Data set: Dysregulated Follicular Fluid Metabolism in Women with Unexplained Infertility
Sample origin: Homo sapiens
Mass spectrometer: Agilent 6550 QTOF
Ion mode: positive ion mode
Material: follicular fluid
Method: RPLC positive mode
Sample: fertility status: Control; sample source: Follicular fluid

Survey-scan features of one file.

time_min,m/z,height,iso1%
10.11,568.4512,2.2e5,33
10.11,696.3667,5.5e4,38
10.11,563.4207,3.8e4,-
10.11,666.3592,3.4e4,42
10.11,370.3980,1.7e4,-
10.11,465.3810,1.5e4,39
10.11,451.3708,1.5e4,-
10.15,383.3944,9.7e4,23
10.15,552.3950,4.6e4,33
10.15,562.4159,3.2e4,-
10.22,521.4140,4.9e4,41
10.22,519.3959,2.5e4,-
10.22,367.2215,2.5e4,-
10.22,586.4959,2.2e4,38
10.22,475.3710,1.5e4,34
10.26,456.4357,3.5e5,29
10.26,460.2635,1.2e5,26
10.26,566.4702,7.3e4,38
10.26,286.1398,5.4e4,-
10.26,398.4300,5.3e4,26
10.26,464.3690,3.6e4,-
10.26,368.2289,3.5e4,27
10.26,419.3098,3.1e4,26
10.26,503.4027,3.0e4,37
10.26,433.3611,2.8e4,29
10.26,540.4497,2.2e4,-
10.26,542.4688,2.1e4,-
10.26,415.3509,1.8e4,34
10.26,543.3941,1.8e4,57
10.26,341.3544,1.8e4,-
10.26,353.3361,1.8e4,-
10.26,520.4256,1.6e4,-
10.26,432.2324,1.6e4,-
10.26,419.3438,1.5e4,-
10.26,584.4804,1.5e4,-
10.30,568.4843,1.1e5,34
10.30,366.3681,9.4e4,30
10.30,505.4185,5.9e4,37
10.30,415.2060,5.5e4,25
10.30,615.4514,4.2e4,39
